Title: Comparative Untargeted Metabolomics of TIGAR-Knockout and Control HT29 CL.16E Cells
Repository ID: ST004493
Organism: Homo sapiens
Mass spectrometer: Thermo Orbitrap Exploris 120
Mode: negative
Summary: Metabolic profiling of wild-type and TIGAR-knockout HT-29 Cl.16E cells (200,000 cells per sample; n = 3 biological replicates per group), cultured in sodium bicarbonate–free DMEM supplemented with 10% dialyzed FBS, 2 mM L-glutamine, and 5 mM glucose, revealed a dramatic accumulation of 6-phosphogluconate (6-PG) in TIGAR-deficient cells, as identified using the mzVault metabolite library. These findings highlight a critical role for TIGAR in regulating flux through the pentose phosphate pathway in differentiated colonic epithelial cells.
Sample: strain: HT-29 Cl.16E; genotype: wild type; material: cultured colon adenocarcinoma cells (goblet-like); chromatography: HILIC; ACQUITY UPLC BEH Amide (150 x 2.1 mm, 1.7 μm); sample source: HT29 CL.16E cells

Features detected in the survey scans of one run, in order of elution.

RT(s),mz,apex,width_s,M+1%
361,545.9684,6.0e6,5,22
361,176.9359,1.2e6,3,-
361,466.0018,7.0e5,5,23
361,830.4444,5.9e5,3,54
362,626.9365,2.2e6,5,-
362,573.9635,1.5e6,4,29
362,792.4408,1.3e6,3,74
362,394.9004,1.1e6,5,-
362,543.9340,8.4e5,4,-
362,841.4295,7.0e5,3,74
362,576.9461,2.9e6,4,46
362,183.9675,1.6e6,70,-
362,264.4777,8.4e5,5,-
362,89.0428,8.0e5,53,-
362,587.9790,6.3e5,4,-
362,346.0552,5.0e5,4,-
362,112.9611,1.8e6,3,-
362,627.9317,1.4e6,4,-
362,530.9589,9.0e5,5,-
362,136.9645,8.3e5,2,-
362,623.9458,6.2e5,4,31
362,565.9545,5.2e5,4,-
363,314.8801,5.9e5,4,-
363,236.9027,1.7e6,4,-
363,194.9058,1.7e6,3,-
363,176.9359,1.4e6,2,-
363,254.9133,1.3e6,4,-
363,606.0745,6.4e5,3,-
363,296.8696,5.3e5,2,-
363,164.9550,2.6e6,1,-
363,136.9645,1.1e6,2,-
364,809.0005,1.1e6,2,33
364,122.9852,9.0e5,1,-
364,619.4906,6.2e5,2,74
364,794.2108,5.0e5,4,33
364,689.0545,3.7e6,3,19
365,894.0896,2.7e6,3,35
365,872.1206,1.6e6,3,25
365,829.2337,1.9e6,4,-
365,133.0143,1.6e6,2,-
365,95.9618,1.4e6,5,-
365,550.1959,5.6e5,4,-
365,570.1727,5.2e5,4,27
365,812.6737,5.0e5,2,41
365,225.0646,5.8e6,4,7
365,306.0516,2.6e6,4,9
365,228.0643,1.4e6,5,-
365,123.9931,9.7e5,5,-
365,152.0118,7.4e5,4,-
365,710.1557,6.7e5,2,44
365,1012.2991,6.5e5,4,42
365,408.1302,5.4e5,4,-
365,146.0459,5.2e5,4,-
366,646.1677,3.8e6,4,19
366,445.0908,3.5e6,4,12
366,591.1968,3.2e6,3,19
366,914.3228,1.8e6,2,23
366,774.2627,1.2e6,3,28
366,489.1172,9.2e5,3,-
366,644.1788,8.8e5,4,24
366,594.1963,7.7e5,3,-
366,731.2570,6.1e6,3,22
366,463.1014,2.6e6,5,12
366,164.9550,2.4e6,3,-
366,365.1243,2.3e6,4,13
366,427.1249,1.9e6,4,-
366,278.0467,1.2e6,4,-
366,461.1124,1.0e6,4,14
366,302.0831,7.2e5,5,14
366,827.2449,6.0e5,4,25
366,115.0037,5.2e5,5,-
366,76.9700,5.8e6,2,-
366,122.9853,3.1e6,5,3
366,387.1169,2.9e6,4,-
366,306.0766,9.9e5,5,-
366,321.0875,5.1e5,5,-
366,242.9441,5.3e5,5,-
366,132.0303,4.8e5,4,18
367,449.1069,5.1e5,4,17
367,134.0472,2.2e6,4,-
367,174.9469,1.5e6,4,-
368,111.0200,2.7e6,1,-
368,414.9795,6.4e5,4,-
369,656.0431,7.0e5,3,-
369,521.9835,6.5e5,6,-
369,96.9773,5.5e5,4,-
369,871.0622,1.3e6,3,33
369,678.0122,1.2e6,3,29
369,849.0933,8.2e5,2,20
369,393.0101,6.7e5,3,-
369,494.9461,3.4e6,4,19
369,472.9767,3.0e6,4,10
369,666.0275,2.7e6,3,19
369,516.4447,5.5e5,3,-
370,687.9965,6.3e6,3,28
370,392.9029,4.3e6,4,-
370,785.9734,9.7e5,4,26
370,246.9695,6.9e5,4,-
370,505.4594,4.8e5,4,43
370,111.0200,5.4e6,3,5
370,273.4646,1.3e6,4,25
370,596.4636,7.8e5,2,37
370,300.9502,7.7e5,5,-
370,394.9004,7.0e5,4,-
370,402.9945,3.8e6,4,12
370,493.9458,1.8e6,3,37
370,112.9611,1.7e6,5,-
370,522.9412,2.8e6,4,21
370,164.9550,2.5e6,6,-
370,410.9135,1.9e6,4,16
371,602.9077,1.9e6,4,25
371,547.9364,1.5e6,4,-
371,252.9604,1.2e6,4,-
371,505.4312,7.6e5,3,37
371,393.9040,6.0e5,4,27
371,550.9359,5.0e5,4,26
371,542.9280,8.4e5,4,13
371,525.9422,1.9e6,6,17
371,526.9127,7.1e5,5,-
371,524.9581,1.4e6,5,19
372,503.9727,1.9e6,5,15
372,112.9611,1.7e6,3,-
372,542.9688,2.3e6,5,21
372,502.9887,2.0e6,5,10
372,134.0472,1.7e6,3,-
372,520.9993,1.1e6,5,-
373,606.0744,8.6e5,3,18
373,96.9601,2.0e6,2,-
373,609.0816,1.1e6,22,24
373,194.9465,1.1e6,8,-
373,154.9751,2.7e6,4,-
373,306.0402,1.0e6,27,-
374,164.9550,2.5e6,2,-
374,174.9469,5.2e6,3,-
374,372.9603,7.2e5,5,-
374,394.9299,5.9e5,5,-
375,425.1297,4.9e5,4,-
375,174.9469,6.3e6,4,-
375,202.0788,1.4e6,23,-
375,443.1404,1.2e6,5,-
376,196.8948,2.4e6,4,-
376,214.9419,2.4e6,11,-
376,232.9524,1.8e6,30,-
376,313.0443,4.9e5,21,-
376,164.9550,2.6e6,3,-
376,154.9751,3.0e6,2,-
377,138.9802,5.2e5,39,-
377,158.9253,5.1e5,4,-
377,111.0088,6.2e6,2,-
377,298.9129,2.7e6,5,-
377,320.8823,9.5e5,6,-
378,501.9309,1.5e6,4,18
378,296.8822,8.2e5,13,19
378,96.9601,2.5e6,4,-
378,479.9614,1.7e6,4,10
378,196.8949,2.4e6,5,-
378,480.9455,1.3e6,4,-
378,497.9720,7.9e5,4,-
378,256.9023,5.7e5,4,-
378,519.9416,1.6e6,4,-
378,502.9149,1.2e6,4,17
379,254.9133,3.0e6,17,-
379,174.9375,5.4e5,14,-
379,112.9611,1.7e6,2,-
379,272.9726,1.0e6,3,-
379,546.9525,7.0e5,3,23
380,481.9771,4.2e6,4,13
380,251.4697,2.6e6,4,19
380,300.4582,6.4e5,4,21
380,601.9236,4.9e5,4,-
380,503.9466,2.6e6,3,17
380,110.0360,6.3e5,3,-
380,136.9645,3.4e6,9,-
380,521.9571,5.2e5,4,-
380,314.8802,2.7e6,15,-
381,111.0088,6.1e6,2,-
381,236.9027,3.8e6,16,-
381,154.9751,2.9e6,1,-
381,95.9802,1.2e6,25,-
381,176.9359,2.0e6,13,-
381,338.9882,1.9e6,37,-
381,112.9611,1.7e6,4,-
382,164.9550,2.6e6,8,-
382,296.8695,1.9e6,16,-
382,336.8773,8.3e5,4,18
382,290.9677,5.2e5,24,-
382,136.9645,5.6e6,2,3
382,374.8464,1.5e6,15,-
382,116.9285,1.3e6,10,-
382,154.9751,2.8e6,2,-
382,274.8723,1.9e6,28,-
383,166.9751,5.3e5,31,-
383,154.9751,2.8e6,4,-
383,196.8948,2.3e6,2,-
383,214.9419,2.2e6,19,-
384,352.8489,6.1e5,22,-
384,350.8922,5.0e5,5,-
384,116.9285,1.5e6,3,-
384,134.0472,8.5e5,9,-
384,95.9802,1.3e6,6,-
